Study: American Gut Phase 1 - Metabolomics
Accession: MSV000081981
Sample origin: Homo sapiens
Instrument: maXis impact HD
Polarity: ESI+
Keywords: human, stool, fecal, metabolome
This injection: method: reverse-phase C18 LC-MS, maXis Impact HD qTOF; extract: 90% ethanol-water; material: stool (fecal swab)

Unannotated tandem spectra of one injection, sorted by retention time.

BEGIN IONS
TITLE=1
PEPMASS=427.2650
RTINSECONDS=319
95.0844 3
111.1141 3
133.0985 2
135.1183 2
144.0897 2
145.0968 2
146.0358 2
147.1157 3
154.9856 2
155.0259 3
181.0992 2
215.9412 3
216.0633 7
237.1628 4
255.2494 2
271.1638 2
285.2430 100
286.2406 14
287.2557 7
355.2616 3
365.2120 8
373.2630 3
408.2514 10
409.2478 3
410.2552 3
412.4344 2
425.1539 3
425.2128 4
END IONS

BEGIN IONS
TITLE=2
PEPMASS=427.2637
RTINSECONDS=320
95.0863 4
137.1356 4
155.0083 4
157.0843 4
180.1258 6
211.2070 6
213.1541 3
216.0565 7
222.1258 4
243.2159 3
248.2302 4
253.1566 3
254.2461 25
255.2516 5
273.0267 4
277.2125 4
282.7274 3
285.2411 100
286.0327 5
286.2436 32
330.2489 4
365.2070 12
385.2079 4
388.2878 4
408.2494 16
418.2009 4
425.2354 10
427.2638 32
END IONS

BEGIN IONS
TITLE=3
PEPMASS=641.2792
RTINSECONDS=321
85.0657 6
85.1017 7
129.0781 7
132.0920 7
176.1138 7
199.1465 34
214.1776 7
259.1688 9
277.2134 7
287.1295 6
313.2818 6
343.1257 10
401.1806 9
453.2323 6
459.2302 16
479.3299 6
489.0291 6
511.2213 6
519.2544 13
521.2368 17
579.2915 8
581.2471 20
583.3058 9
603.2609 6
638.3016 11
638.4170 9
639.2943 44
641.2839 100
END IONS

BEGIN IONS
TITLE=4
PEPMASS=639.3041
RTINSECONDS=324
107.0465 8
121.1022 9
124.1335 9
147.1213 9
159.1152 11
201.1273 11
277.2143 19
313.2718 12
314.1987 9
325.1814 15
345.1271 8
357.2147 10
459.2350 14
519.3182 10
520.2605 10
521.2404 11
559.2754 12
560.2649 9
579.2764 23
580.3042 10
581.2484 9
582.2772 13
636.3598 11
637.2905 10
637.3502 11
637.4445 14
637.6697 9
639.3074 100
END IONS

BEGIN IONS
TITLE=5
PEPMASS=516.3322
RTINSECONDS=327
131.0839 6
135.1226 5
173.1170 5
177.1122 5
184.1232 5
214.1549 5
215.1451 6
277.2062 5
282.2652 5
290.0064 6
328.1775 6
332.2464 7
356.2785 6
357.1385 6
401.6564 7
408.3285 6
411.2691 6
452.3186 19
453.3499 8
454.3334 10
470.3259 100
471.3326 25
472.3297 6
496.5950 7
498.3257 20
512.9372 6
514.3064 7
516.3344 70
END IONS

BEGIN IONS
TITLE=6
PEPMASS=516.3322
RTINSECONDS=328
184.0723 8
193.0849 10
201.1041 11
212.1469 7
215.1444 8
217.1941 7
240.1992 8
301.2646 7
337.2191 7
366.2388 8
384.2536 9
397.1477 7
405.1594 11
410.1736 7
436.3130 8
446.1898 11
452.3171 33
463.9640 8
469.0450 10
470.3272 100
471.3266 32
472.3312 15
473.3436 16
498.3152 19
499.3083 8
511.7996 8
513.2308 8
516.3346 86
END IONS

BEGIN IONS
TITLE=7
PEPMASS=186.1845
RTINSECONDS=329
129.9657 5
143.0819 3
181.1301 4
186.1860 100
END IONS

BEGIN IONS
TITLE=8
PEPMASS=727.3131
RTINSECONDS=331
109.0976 7
111.1145 8
129.0626 7
167.0770 8
169.0991 11
195.0639 8
199.1247 8
243.1772 9
261.0515 8
283.2121 10
357.1472 17
367.2615 8
371.1566 8
410.3212 8
413.2643 8
427.2185 14
471.6900 8
487.2335 8
515.9745 8
603.3983 8
605.2859 11
666.3212 7
667.2930 25
668.3055 11
683.6595 8
704.2942 8
725.3346 76
727.3194 100
END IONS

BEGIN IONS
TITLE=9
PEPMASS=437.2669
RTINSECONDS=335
98.9845 5
117.0913 2
123.1051 3
135.1191 2
142.0262 2
163.1487 2
165.0679 3
170.8328 2
183.1220 3
197.1501 2
208.1411 2
216.0618 3
225.2193 4
268.2225 2
268.2636 19
299.2576 100
300.2575 6
329.1347 2
375.2072 2
379.2319 10
415.0376 2
416.2946 2
418.0534 2
422.2657 10
435.0894 3
435.1759 2
435.2432 5
437.2659 29
END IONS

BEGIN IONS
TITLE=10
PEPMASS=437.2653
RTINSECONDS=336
85.1020 2
89.0619 2
91.0546 2
98.9836 2
99.1172 3
103.0738 2
105.0657 2
107.0859 1
121.1012 2
124.0228 3
125.1272 2
198.0500 3
216.0650 3
219.1352 2
224.1682 2
263.0685 2
268.2605 9
294.0279 2
299.2580 100
300.2610 2
319.2235 2
356.1844 2
357.2415 2
379.2263 4
404.0033 2
422.2690 20
435.2473 3
437.2690 12
END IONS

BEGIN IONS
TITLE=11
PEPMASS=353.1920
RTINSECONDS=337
95.0137 4
95.0831 5
96.0891 5
99.0600 4
109.0991 11
121.0965 8
151.1412 9
167.0860 6
185.0249 5
212.0609 6
225.1281 4
229.1589 5
233.1580 9
233.1848 6
263.9936 4
271.1396 5
291.1940 4
293.1723 28
303.1458 4
319.1871 4
330.2478 4
331.1945 9
332.2004 5
335.2737 4
336.2452 6
349.9445 5
351.2120 20
353.1949 100
END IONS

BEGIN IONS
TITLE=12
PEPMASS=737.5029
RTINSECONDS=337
114.0534 2
117.0853 3
129.0708 4
133.0837 2
141.0688 3
145.1000 3
165.1379 3
177.0875 2
185.1368 2
188.1249 2
245.1348 2
274.1399 2
282.1822 3
291.1303 2
313.2784 3
341.2908 2
371.1645 4
507.2919 2
616.2384 2
627.3171 2
674.0723 2
679.2852 2
729.3313 2
729.4400 3
734.2083 3
734.3712 2
735.4891 2
737.5051 100
END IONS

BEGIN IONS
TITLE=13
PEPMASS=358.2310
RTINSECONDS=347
81.0686 19
93.0705 24
95.0752 15
107.0827 20
109.0963 14
121.0988 52
122.1052 21
134.0998 15
135.1155 26
149.1355 16
154.9626 13
159.0480 14
161.1003 25
163.1447 15
177.1294 23
177.1625 100
178.1644 20
180.1749 19
185.1208 21
195.1740 21
209.0594 19
220.1217 14
246.1880 13
273.1106 15
306.2249 16
323.2348 16
341.1811 13
356.2101 15
END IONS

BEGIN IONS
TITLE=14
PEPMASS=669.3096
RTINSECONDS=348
89.0604 6
91.0543 9
101.0608 5
107.0867 5
119.0864 12
145.1026 9
157.1031 9
171.1096 5
185.0333 5
227.1800 18
228.1860 8
230.1716 5
327.1962 11
341.2170 7
345.2104 10
359.2209 12
360.2287 8
427.2477 6
429.2271 6
489.2473 13
549.2681 14
577.3450 5
607.3052 10
609.2906 35
610.2736 7
610.3212 7
667.3262 37
669.3119 100
END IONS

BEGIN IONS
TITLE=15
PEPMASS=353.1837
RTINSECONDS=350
79.0553 24
81.0684 23
94.0717 28
95.0854 65
97.0477 21
101.0123 18
119.0813 19
133.1020 22
151.1464 96
152.1460 22
164.9936 22
187.1471 24
195.1231 37
215.1759 26
216.1573 22
271.1795 19
283.2320 21
291.1582 18
291.1936 23
293.1729 74
298.8268 29
312.1422 24
313.2866 23
331.3047 42
335.2942 30
337.2115 28
342.0038 20
351.2155 100
END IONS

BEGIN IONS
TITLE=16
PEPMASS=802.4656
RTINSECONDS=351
120.9688 5
145.9961 4
195.0044 9
240.0923 4
243.1343 4
281.2552 5
285.1644 4
306.1778 5
313.2718 14
386.1868 4
415.2183 7
433.2313 33
434.2347 17
435.2205 6
469.3099 7
476.0965 4
476.1838 4
476.2737 100
477.2755 19
478.2816 4
587.8995 5
668.9141 4
782.3329 4
785.5692 4
796.3336 4
798.5754 5
799.4133 5
800.5078 7
END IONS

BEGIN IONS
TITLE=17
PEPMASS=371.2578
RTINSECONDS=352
99.0462 6
100.0750 6
109.1022 5
119.0842 4
135.1186 8
143.0844 4
145.1005 3
159.1154 5
176.1163 7
177.1332 4
184.1416 7
193.1192 4
195.1362 4
197.1387 6
213.1281 3
217.1610 4
229.1674 5
235.1717 10
245.1482 4
246.9172 4
247.1675 4
309.1276 5
335.2340 4
347.2240 4
354.2622 5
369.2224 5
369.3548 6
371.2599 100
END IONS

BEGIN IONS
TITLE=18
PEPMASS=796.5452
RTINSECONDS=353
133.0866 4
155.0155 4
157.0840 4
160.1246 3
223.1686 3
245.2197 3
254.1646 3
273.1698 4
313.2738 30
355.1306 4
372.1635 4
436.2765 4
444.2014 4
454.1895 4
454.2920 27
476.2722 9
509.1033 4
683.4225 3
735.3032 4
737.3782 3
745.4128 4
792.5984 6
793.4261 7
793.4865 5
793.5706 5
794.5142 4
794.9540 4
796.5485 100
END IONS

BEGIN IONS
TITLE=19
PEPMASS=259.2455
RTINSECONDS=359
85.0945 4
154.9414 3
210.1359 3
212.0263 3
212.2431 4
213.2441 4
230.1378 2
230.2114 3
230.2487 100
231.0050 3
231.2532 21
240.2318 35
241.2345 16
257.1829 2
259.2450 41
END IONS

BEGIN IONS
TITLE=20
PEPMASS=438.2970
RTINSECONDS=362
79.0503 11
83.0114 7
95.0868 7
107.0871 11
121.0989 17
149.1315 7
177.1632 37
193.1259 7
195.1708 8
198.0553 7
212.2389 7
266.2812 28
267.2908 10
291.6962 8
317.3890 8
319.1913 23
320.2183 8
321.6820 10
339.3553 9
377.2363 20
378.2555 7
379.2118 46
395.2604 21
396.2660 15
413.2608 14
414.2598 9
423.3484 8
438.2993 100
END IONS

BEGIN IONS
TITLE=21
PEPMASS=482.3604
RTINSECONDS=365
83.0869 9
86.0941 22
104.1055 48
124.9982 28
140.0756 9
157.0987 8
165.0873 17
182.1301 8
184.0698 39
199.1038 8
203.1055 12
231.1399 10
259.1292 8
273.1414 11
278.2166 9
308.2992 12
310.3077 14
339.2939 85
340.2876 15
359.1901 10
385.1815 14
443.3496 10
447.3509 8
457.9955 9
462.2995 15
470.1621 10
480.3107 46
482.3622 100
END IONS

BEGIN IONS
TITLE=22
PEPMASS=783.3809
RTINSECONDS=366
251.1832 10
254.1077 12
255.1006 17
341.2457 19
397.6691 12
483.2717 11
512.2665 10
543.3038 19
544.2919 11
564.3765 12
601.3426 10
603.3257 25
604.8538 12
661.3613 11
663.3243 22
677.3876 13
689.7541 12
721.3688 24
722.3936 12
723.3863 18
724.3650 11
758.4250 11
760.3832 21
771.9954 12
779.3613 12
780.3745 11
781.3949 95
783.3785 100
END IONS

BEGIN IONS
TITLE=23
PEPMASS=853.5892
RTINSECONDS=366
89.0588 8
185.0241 4
187.1472 5
197.1336 6
212.1582 5
253.1044 3
306.2499 3
321.1397 5
338.2628 4
385.1772 4
398.2236 4
459.2969 5
473.2843 4
485.3460 4
491.3381 4
512.2713 3
523.2565 4
525.2654 4
555.3257 4
606.3604 3
616.2667 3
623.4264 5
669.3871 3
673.3751 4
793.3250 5
845.7280 5
851.4492 4
853.5898 100
END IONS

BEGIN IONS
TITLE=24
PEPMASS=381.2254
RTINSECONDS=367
140.9711 6
145.0600 6
149.0632 13
171.0124 14
177.0915 7
177.1696 8
181.1566 6
213.0612 7
224.1478 5
226.8457 11
233.0932 5
258.9216 9
258.9487 7
261.1277 11
264.2654 5
285.2100 5
319.7018 8
321.1986 17
322.0311 5
333.1658 6
339.1395 6
341.2081 17
349.2348 6
356.2035 9
359.2319 12
360.2218 5
379.2044 9
381.2272 100
END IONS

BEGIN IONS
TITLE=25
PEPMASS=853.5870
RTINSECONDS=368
103.0377 3
119.0871 3
216.0634 3
218.1175 2
252.1440 3
297.2281 3
310.2726 2
385.1731 3
421.2297 3
433.1853 3
465.2382 3
512.2448 3
517.2379 2
572.2828 2
683.7357 3
701.3955 3
736.4117 2
791.4203 2
793.3641 5
794.2097 2
795.3846 3
800.9924 2
808.6942 3
819.5836 3
849.6328 4
850.6423 4
851.5202 5
853.5886 100
END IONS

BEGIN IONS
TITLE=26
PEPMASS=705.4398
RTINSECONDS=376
85.0995 6
87.0439 4
89.0590 25
121.0635 11
127.1461 6
133.0853 44
144.0790 6
147.0786 8
165.0909 6
175.0977 6
177.1128 25
199.1239 6
221.1390 16
243.1511 12
247.2073 16
265.1642 12
273.2213 5
291.2310 16
309.1863 4
335.2592 4
363.1766 5
407.2020 4
451.2337 6
694.4281 14
694.9335 15
695.4304 4
702.9460 100
703.4485 76
END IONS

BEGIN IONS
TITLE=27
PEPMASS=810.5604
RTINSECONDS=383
87.0416 7
89.0606 11
131.0849 6
133.0849 23
177.1108 12
203.1159 4
211.1434 4
247.2063 15
248.2087 3
271.1539 4
291.2350 15
309.1868 5
391.2017 4
507.2787 3
691.3638 3
729.4021 4
751.3969 4
757.4343 3
793.5129 11
794.5358 4
807.3860 4
807.4352 6
807.5360 12
808.3921 5
808.4315 6
808.5581 4
808.9868 4
810.5605 100
END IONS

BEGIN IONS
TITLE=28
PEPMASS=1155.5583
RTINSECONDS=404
167.0886 8
179.0864 7
233.1025 6
289.1938 8
291.2149 8
333.1972 7
521.0322 7
529.3121 6
591.3242 7
749.4231 8
785.3920 6
840.9644 6
856.4411 9
876.4984 6
913.0057 7
915.4688 8
916.4782 10
976.4949 10
1028.6234 6
1034.5355 12
1035.5078 7
1035.5598 8
1036.4958 7
1095.5360 18
1151.5784 9
1152.5709 13
1153.5817 53
1155.5710 100
END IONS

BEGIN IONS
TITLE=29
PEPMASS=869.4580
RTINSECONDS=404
113.0552 12
119.0863 16
195.0620 13
196.0859 13
215.1424 23
325.2741 16
381.1869 14
387.2182 12
571.2936 12
575.3683 12
629.3668 23
675.4087 15
687.3782 13
689.3876 14
721.4297 16
749.4077 11
794.4430 12
807.4802 15
809.4398 28
811.4306 28
815.5716 12
841.4883 12
866.4551 12
866.5492 14
867.4456 27
867.5286 12
867.5770 13
869.4623 100
END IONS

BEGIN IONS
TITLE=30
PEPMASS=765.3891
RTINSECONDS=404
131.0857 45
137.1313 37
144.0755 43
221.1357 52
242.1747 40
278.1162 36
360.7241 43
464.2986 53
525.3160 63
526.3121 57
527.3733 58
528.7907 38
552.4492 42
583.3158 46
585.3457 90
586.3498 43
645.3597 100
705.3887 99
709.7315 50
743.7062 52
746.7617 59
761.4375 53
762.4702 88
762.9568 60
763.4396 65
763.4810 55
763.5224 40
763.5504 42
END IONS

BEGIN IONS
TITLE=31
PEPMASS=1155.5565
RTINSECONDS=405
155.0832 7
175.1469 6
197.1273 5
213.1560 5
223.1468 6
229.1967 6
265.1948 6
359.7610 5
402.2782 5
581.3143 5
675.4267 6
796.4188 13
804.3307 5
853.4698 10
855.4487 9
974.5060 5
975.5236 8
1010.0178 6
1033.5449 9
1035.5439 15
1093.5826 7
1095.5432 19
1096.5350 6
1151.6086 6
1152.5846 10
1153.4833 6
1153.5750 35
1155.5702 100
END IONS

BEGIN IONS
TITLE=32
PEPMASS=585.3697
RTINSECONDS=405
82.0810 10
87.0406 11
89.0600 45
102.0677 14
109.1044 12
131.0772 11
133.0853 15
135.0844 10
135.1126 18
145.0878 11
164.1487 15
177.1154 26
221.1338 11
276.1542 12
287.1456 11
301.7286 15
345.7375 10
353.2234 12
462.2879 20
463.3005 23
482.2729 10
521.3135 16
568.3293 12
574.8705 17
582.3352 100
583.3302 15
583.4034 21
585.3758 91
END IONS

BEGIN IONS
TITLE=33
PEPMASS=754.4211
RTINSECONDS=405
124.9960 11
261.2243 11
321.2404 19
330.7424 13
355.2293 11
371.2913 11
417.2416 13
453.2902 42
476.3145 13
513.3201 32
514.3272 18
571.3429 15
573.3443 31
633.3568 15
691.3948 32
692.3977 19
693.3792 77
694.4035 15
695.4011 25
695.4818 11
746.1495 12
750.5478 11
750.6148 11
751.4212 100
751.5242 73
751.8341 14
752.4322 40
752.5214 51
END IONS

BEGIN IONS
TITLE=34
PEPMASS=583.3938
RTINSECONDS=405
83.0863 3
85.1028 5
89.0461 3
89.0581 5
111.1180 3
117.0680 3
133.0867 3
144.0750 6
166.0846 3
177.1664 3
221.1398 3
247.2053 4
254.1529 3
341.2418 4
401.2531 7
435.2201 3
439.7666 3
449.9857 3
459.3012 4
461.2858 15
462.2914 7
521.3107 17
522.3067 10
572.9014 4
574.3750 5
580.3484 5
581.3315 100
583.3975 8
END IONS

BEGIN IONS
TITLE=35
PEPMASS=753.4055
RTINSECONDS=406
89.0604 4
159.1143 4
175.1472 3
216.0766 3
311.2706 8
352.2516 3
451.3127 3
453.2981 3
454.2953 4
513.3177 10
573.3325 7
573.3940 3
574.3486 5
631.3269 3
631.3873 4
633.3594 5
634.3698 5
691.3821 7
693.3846 21
694.3806 8
723.4417 3
749.4250 3
750.1042 4
750.3997 7
750.8024 3
751.4217 36
751.5177 29
753.4048 100
END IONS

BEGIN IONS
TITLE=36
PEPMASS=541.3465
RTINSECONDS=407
85.0980 4
87.0422 5
89.0602 20
131.0460 4
133.0847 15
134.0941 6
135.0813 6
156.1052 4
166.0888 6
175.0988 3
177.1113 15
210.1155 6
221.1388 8
227.2288 5
232.1245 7
243.1562 6
257.1976 3
266.1578 4
291.2233 4
358.7332 3
439.7578 4
450.7812 4
530.8573 12
531.3552 5
538.3886 4
538.8688 13
539.3665 11
541.3491 100
END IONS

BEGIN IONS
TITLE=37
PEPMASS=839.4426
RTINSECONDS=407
89.0601 7
119.0834 6
121.0622 6
129.0632 6
133.0972 9
173.1342 8
204.1897 6
213.1505 5
255.2144 7
412.2934 5
479.3113 15
539.3273 9
597.3663 6
599.3572 15
600.3595 6
657.3839 5
659.3809 19
719.3998 22
777.4460 13
779.4229 24
780.4334 15
781.4500 7
795.8411 5
836.4238 7
836.4963 7
837.3734 6
837.4594 53
839.4460 100
END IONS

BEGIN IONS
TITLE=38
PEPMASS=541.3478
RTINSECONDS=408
85.0990 7
89.0586 18
99.1144 8
113.1340 5
115.0775 4
133.0853 13
147.1101 5
166.0913 5
177.1110 9
188.1056 11
221.1397 5
232.1346 6
261.1276 5
276.1559 11
291.2287 7
298.1714 9
333.1942 4
333.7148 4
375.1964 6
439.2531 5
445.2775 6
446.3383 5
503.3998 4
530.3524 12
530.8508 6
538.8676 7
539.3691 16
541.3446 100
END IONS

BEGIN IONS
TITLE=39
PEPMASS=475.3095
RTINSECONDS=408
89.0585 16
124.0791 4
131.0690 5
133.0867 33
137.1304 4
151.1456 4
163.1461 4
166.0892 8
177.1116 15
177.1552 4
188.1015 11
232.1304 4
233.2253 5
271.1584 3
276.1575 4
301.2235 4
307.1064 7
326.2885 3
363.1738 8
373.2194 4
373.7228 10
419.2310 4
464.3109 9
464.8157 5
465.3290 6
472.8328 8
473.3124 3
475.3070 100
END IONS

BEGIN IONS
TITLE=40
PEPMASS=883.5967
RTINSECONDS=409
89.0587 4
133.0842 6
149.1339 1
175.1484 1
177.1165 3
242.2834 2
292.2389 2
342.2136 1
355.1387 1
376.2261 2
467.3029 2
483.2578 1
569.3259 2
586.3228 2
699.9875 1
723.4266 2
755.3734 2
761.4315 2
822.4692 2
866.4999 1
879.4811 2
879.5635 2
879.6371 7
880.5059 2
880.6436 5
881.4229 3
881.4963 5
883.5991 100
END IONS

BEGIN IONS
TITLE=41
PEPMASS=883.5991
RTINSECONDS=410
133.0847 2
155.0679 1
171.1230 1
177.1111 2
177.1306 1
179.1128 1
183.2112 1
185.1331 1
425.3560 1
437.2280 1
483.3522 1
626.3896 1
641.3298 1
809.3533 1
814.4756 1
823.5015 1
827.4160 1
846.5272 1
848.2321 1
879.4934 1
879.6484 8
880.4880 1
880.6583 6
881.4795 3
881.6372 2
881.6951 1
882.0110 1
883.6010 100
END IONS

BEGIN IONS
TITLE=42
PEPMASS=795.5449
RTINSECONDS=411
89.0580 2
131.0661 1
133.0851 1
134.0883 1
177.1098 1
217.1189 1
221.1384 1
255.1725 1
255.2298 1
324.3075 1
368.6947 1
483.3856 1
552.4203 1
555.3340 1
675.3860 1
747.4948 1
775.5536 1
791.5046 1
791.5939 3
792.4672 1
792.5970 2
792.9888 1
793.1514 1
793.3491 1
793.4322 2
793.5031 3
793.5994 1
795.5462 100
END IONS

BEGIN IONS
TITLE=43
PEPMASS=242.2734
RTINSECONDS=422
85.1022 100
99.1159 22
141.9510 27
141.9673 21
163.1084 17
214.2149 21
240.0266 34
END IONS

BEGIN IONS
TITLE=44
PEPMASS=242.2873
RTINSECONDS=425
85.1035 3
86.1026 2
93.0707 1
99.1179 1
113.1343 1
147.0969 2
176.1520 2
184.0847 1
223.2022 1
224.0569 1
242.2841 100
END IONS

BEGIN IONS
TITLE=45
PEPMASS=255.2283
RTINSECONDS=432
81.0675 89
97.0986 45
107.0792 41
111.0737 29
121.1007 50
125.0962 50
135.1170 54
149.1351 75
163.1430 71
167.1461 43
168.9825 38
219.1938 61
237.2201 100
END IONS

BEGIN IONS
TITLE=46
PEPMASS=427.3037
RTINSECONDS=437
99.0765 4
137.0939 6
137.1364 8
145.0998 3
175.0957 3
175.1444 4
221.1150 5
238.1676 3
259.0850 4
264.0056 5
271.1676 4
349.2836 6
385.3487 5
395.3279 4
396.2932 4
409.2296 3
425.3047 12
427.3060 100
END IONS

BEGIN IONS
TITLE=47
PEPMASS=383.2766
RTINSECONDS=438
95.0836 4
97.0913 6
120.0651 5
129.0556 5
131.0829 4
188.0061 6
238.9288 3
349.1590 4
379.2150 4
381.2951 3
381.3431 4
383.2780 100
END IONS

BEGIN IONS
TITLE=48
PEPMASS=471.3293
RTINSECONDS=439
79.0212 2
83.0855 2
105.0438 2
109.0936 3
115.0797 2
131.0861 2
156.9584 2
166.0891 2
179.0020 2
183.0696 2
187.0403 2
235.2265 2
238.0766 2
247.1628 1
275.1266 3
297.2545 2
301.1944 1
303.1371 1
375.2935 1
413.2775 1
416.1984 2
425.2950 2
445.2167 1
468.8378 2
469.1781 2
469.3031 2
469.3744 1
471.3304 100
END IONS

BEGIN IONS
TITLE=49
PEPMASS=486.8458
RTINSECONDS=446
87.0422 39
89.0581 100
90.0608 22
101.0958 28
128.1511 22
133.0854 97
140.0308 25
162.0236 28
177.1073 76
188.1038 85
199.0863 24
208.1403 34
210.1094 23
211.1173 23
215.1695 23
243.1483 48
265.1769 26
292.0768 28
314.7145 23
337.2502 39
355.2628 46
373.7153 38
471.3419 30
478.3293 97
479.3302 43
481.9971 23
484.3840 31
485.3437 42
END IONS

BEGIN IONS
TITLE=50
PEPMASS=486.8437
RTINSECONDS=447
83.0858 11
87.0410 14
89.0576 51
93.0675 11
102.0690 12
113.1297 10
131.0775 9
133.0852 100
134.0867 15
147.1186 9
166.1006 14
177.1100 43
181.0791 17
188.1004 9
199.1277 12
201.1665 14
232.2141 16
235.0528 12
237.1364 8
254.1467 16
275.1202 9
283.1731 11
373.2072 18
373.7130 15
477.3284 11
478.3278 25
478.8458 8
484.3920 14
END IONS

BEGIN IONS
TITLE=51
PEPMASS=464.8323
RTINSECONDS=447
99.0771 32
102.0677 35
117.0900 63
126.0193 32
147.1148 40
155.1735 33
159.0783 36
177.1090 77
177.1328 46
204.1901 41
205.1044 60
210.1475 59
211.2414 43
221.1346 34
255.2693 44
267.1521 37
276.1516 45
279.1747 33
298.1739 45
301.0704 33
339.2902 33
340.2021 64
351.2003 59
351.7050 63
377.2090 38
456.3233 100
456.8285 40
463.3060 34
END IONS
